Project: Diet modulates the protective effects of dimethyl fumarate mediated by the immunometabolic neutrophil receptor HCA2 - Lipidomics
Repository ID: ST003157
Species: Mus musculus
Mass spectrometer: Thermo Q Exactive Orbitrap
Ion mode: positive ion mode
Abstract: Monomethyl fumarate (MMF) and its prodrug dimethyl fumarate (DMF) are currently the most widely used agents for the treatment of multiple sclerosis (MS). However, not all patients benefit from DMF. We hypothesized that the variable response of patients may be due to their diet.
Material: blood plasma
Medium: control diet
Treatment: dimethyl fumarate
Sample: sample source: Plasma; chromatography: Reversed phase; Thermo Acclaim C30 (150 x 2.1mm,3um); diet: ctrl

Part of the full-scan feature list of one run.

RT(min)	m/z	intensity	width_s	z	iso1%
11.08	1601.2203	8.6e6	12	-	-
11.08	634.5400	8.0e6	13	1	44
11.08	1989.9791	6.8e6	15	1	60
11.08	748.5868	5.1e6	17	-	-
11.08	2392.2698	4.2e6	32	2	180
11.08	1504.1240	4.1e6	12	-	-
11.08	1597.6915	2.3e6	12	-	-
11.08	600.5069	1.5e6	15	-	-
11.14	1964.9916	1.1e7	15	2	230
11.14	2751.5927	9.2e6	9	-	-
11.14	2763.0836	8.3e6	12	-	-
11.14	1571.9806	7.6e6	15	1	99
11.14	1990.4805	3.9e6	15	-	-
11.14	2378.7760	3.5e6	12	-	-
11.14	393.0426	3.4e6	12	2	42
11.14	393.2933	3.0e6	12	-	-
11.14	2765.0799	2.8e6	12	-	-
11.14	2786.5744	2.7e6	15	-	-
11.14	2786.0596	2.4e6	12	-	-
11.14	262.0847	2.0e6	12	-	-
11.14	269.9177	1.1e6	12	-	-
11.18	1583.1848	9.1e6	22	2	184
11.18	2774.0701	8.9e6	12	1	71
11.18	1975.9775	8.4e6	18	2	209
11.18	2773.5728	6.2e6	15	1	126
11.18	786.7415	5.9e6	18	-	-
11.18	1572.4093	5.7e6	12	1	112
11.18	2762.5817	5.3e6	12	1	170
11.18	797.5931	3.3e6	28	2	132
11.18	786.4612	3.0e6	22	-	-
11.18	1984.4729	2.8e6	15	-	-
11.18	1984.9617	2.6e6	15	-	-
11.18	2379.2657	2.1e6	15	-	-
11.18	264.5828	1.9e6	12	-	-
11.18	264.6387	1.7e6	12	-	-
11.18	1992.9652	1.6e6	18	-	-
11.18	269.8464	1.3e6	12	-	-
11.18	264.6938	1.0e6	12	-	-
11.23	1986.9681	1.0e7	22	2	222
11.23	744.5555	2.2e6	12	-	-
11.23	264.5270	2.1e6	12	-	-
11.23	2367.7631	2.1e6	18	-	-
11.23	2368.2699	2.0e6	18	2	265
11.28	1190.3913	8.2e6	22	2	126
11.28	2021.4714	3.9e6	15	1	90
11.28	2372.7725	3.9e6	22	-	-
11.28	1979.9757	3.5e6	19	-	-
11.28	1604.1956	3.2e6	18	1	95
11.28	1560.1951	2.0e6	18	1	114
11.33	1585.6521	5.3e6	9	-	-
11.33	1629.1694	3.8e6	16	-	-
11.33	1607.1809	3.6e6	12	-	-
11.33	2021.9709	3.3e6	15	1	80
11.33	1582.1739	2.2e6	12	-	-
11.33	1991.9579	1.7e6	19	-	-
11.33	2416.2451	1.5e6	12	-	-
11.33	1610.1522	1.2e6	12	-	-
11.33	1637.1583	1.1e6	12	2	100
11.39	1576.1254	5.9e6	12	1	123
11.39	637.5546	5.2e6	12	1	48
11.39	605.5504	4.6e6	12	1	55
11.39	1628.6696	4.3e6	12	-	-
11.39	1662.1619	4.0e6	19	1	129
11.39	1597.6494	3.0e6	10	-	-
11.39	1235.3752	2.8e6	16	2	183
11.39	853.6096	2.6e6	12	-	-
11.39	1468.8898	2.4e6	13	1	73
11.39	1599.1116	2.3e6	10	-	-
11.39	806.5682	2.3e6	69	-	-
11.39	790.5317	2.2e6	16	1	48
11.39	882.6029	1.8e6	10	-	-
11.39	1269.8696	1.8e6	16	2	94
11.39	1644.1613	1.7e6	12	1	131
11.39	1631.1534	1.5e6	12	-	-
11.39	1491.8724	6.9e5	16	-	-
11.44	824.5577	4.2e6	25	1	61
11.44	809.0852	3.1e6	22	-	-
11.44	827.5893	2.0e6	12	1	45
11.44	1213.3755	1.6e6	13	2	117
11.44	1568.1651	1.5e6	21	1	130
11.44	611.5406	1.4e6	12	-	-
11.44	840.5876	1.3e6	12	1	45
11.44	794.5699	1.3e6	16	-	-
11.44	753.6123	1.3e6	39	-	-
11.44	1188.8773	9.4e5	9	-	-
11.44	1425.0892	8.8e5	12	1	95
11.44	1303.3617	7.7e5	18	-	-
11.44	1232.8854	6.4e5	12	-	-
11.49	944.5584	2.5e6	19	1	67
11.49	893.5609	2.0e6	18	-	-
11.49	1640.1234	1.5e6	12	1	73
11.49	866.5381	1.4e6	15	1	53
11.49	1012.5448	1.3e6	15	1	50
11.49	832.5468	1.2e6	9	-	-
11.49	771.6423	1.1e6	18	1	64
11.54	832.5811	8.3e6	25	1	60
11.54	870.5981	4.6e6	15	1	52
11.54	870.6600	1.8e6	15	1	60
11.54	900.5720	1.3e6	18	1	55
11.54	639.4965	1.2e6	12	-	-
11.54	658.5395	1.1e6	12	-	-
11.54	856.5800	8.0e5	33	-	-
11.54	828.5534	3.5e5	32	-	-
11.59	748.5863	1.1e7	19	1	47
11.59	745.6231	3.9e6	19	1	41
11.59	846.5983	3.2e6	16	-	-
11.59	1575.1139	2.4e6	9	-	-
11.59	740.5569	2.2e6	19	1	43
11.59	780.5518	1.4e6	90	1	52
11.59	835.6659	1.2e6	12	-	-
11.59	758.6055	1.1e6	16	-	-
11.59	660.5582	8.5e5	23	1	60
11.64	766.5371	6.2e6	13	1	49
11.64	1530.1469	4.2e6	22	1	91
11.64	689.5127	4.0e6	13	1	45
11.64	844.6190	3.6e6	13	1	45
11.64	884.6156	2.8e6	13	1	44
11.64	1552.1287	2.7e6	13	1	97
11.64	684.5574	2.6e6	17	-	-
11.64	752.5601	2.5e6	17	-	-
11.64	788.5190	2.5e6	13	-	-
11.64	1475.1057	2.2e6	12	1	86
11.64	1442.8732	1.6e6	12	1	67
11.64	807.5731	1.1e6	66	-	-
11.64	1459.9029	7.0e5	12	-	-
11.64	773.5881	6.0e5	30	-	-
11.64	1527.1389	5.9e5	12	-	-
11.69	796.5838	7.7e6	23	-	-
11.69	1556.1637	6.3e6	14	1	104
11.69	846.6366	4.4e6	17	1	54
11.69	982.6894	4.3e6	17	1	72
11.69	1578.1443	3.2e6	14	1	89
11.69	1644.1912	2.5e6	17	1	100
11.69	1600.1243	2.0e6	14	1	83
11.69	926.5872	1.6e6	20	1	60
11.69	766.5729	1.5e6	17	1	32
11.69	1501.1207	1.5e6	14	1	105
11.69	812.7198	1.5e6	20	-	-
11.69	864.5740	1.1e6	32	1	48
11.69	1610.6603	9.0e5	17	2	304
11.69	1239.4009	8.8e5	14	2	153
11.69	655.5654	8.6e5	18	-	-
11.69	1208.8968	5.9e5	26	-	-
11.69	821.5899	5.6e5	27	2	101
11.76	1598.2116	9.5e6	17	1	94
11.76	1620.1922	7.1e6	20	1	97
11.76	1670.2093	4.8e6	14	1	99
11.76	1240.4031	4.6e6	18	2	144
11.76	842.6025	3.8e6	26	1	50
11.76	850.5717	3.4e6	23	1	51
11.76	1586.2161	3.2e6	14	1	127
11.76	1608.1990	2.8e6	18	1	68
11.76	1714.1967	2.7e6	14	1	94
11.76	835.0990	2.5e6	17	1	28
11.76	1252.9070	2.4e6	11	2	82
11.76	1227.3960	2.3e6	14	2	101
11.76	1632.2340	2.1e6	11	1	79
11.76	1633.7019	1.8e6	11	2	109
11.76	1646.7112	1.6e6	17	-	-
11.76	1794.2967	1.3e6	14	-	-
11.76	1654.2126	1.3e6	14	1	104
11.76	1688.1827	1.1e6	18	1	98
11.76	1222.4008	1.0e6	11	-	-
11.76	1658.7061	1.0e6	11	-	-
11.76	1680.7036	9.8e5	11	-	-
11.76	1639.6839	8.9e5	17	-	-
11.76	1221.3976	8.6e5	18	-	-
11.76	802.5784	8.2e5	18	-	-
11.76	1308.3901	8.0e5	20	-	-
11.76	1261.3875	5.7e5	20	2	171
11.76	1626.6724	5.5e5	23	-	-
11.76	1702.1888	4.8e5	20	-	-
11.76	811.1017	4.2e5	18	-	-
11.82	1589.1698	6.2e6	14	-	-
11.82	797.6551	5.7e6	13	1	56
11.82	812.6979	4.6e6	20	1	56
11.82	798.5423	2.7e6	13	1	56
11.82	635.5408	2.1e6	20	-	-
11.82	1610.1499	2.0e6	10	1	134
11.82	1591.1756	1.6e6	18	-	-
11.82	1629.1910	1.4e6	13	-	-
11.82	1274.3984	1.2e6	14	2	124
11.82	824.1087	8.6e5	20	-	-
11.82	775.5288	8.1e5	23	-	-
11.82	1630.2148	8.1e5	23	1	97
11.82	1270.3856	5.9e5	17	-	-
11.82	1614.6882	5.8e5	14	-	-
11.82	1232.3990	5.4e5	23	1	110
11.82	1207.3934	5.3e5	32	-	-
11.88	970.5743	1.9e6	31	1	50
11.88	919.5754	1.5e6	29	1	61
11.88	1532.1995	1.3e6	19	1	88
11.88	819.6376	1.1e6	16	-	-
11.88	820.5214	9.3e5	13	-	-
11.88	1607.2231	7.2e5	20	-	-
11.88	1039.5685	4.6e5	30	-	-
11.93	742.5735	1.0e7	20	1	46
11.93	613.5561	3.0e6	15	1	42
11.93	816.5877	2.9e6	15	1	48
11.93	1554.1835	1.4e6	15	1	81
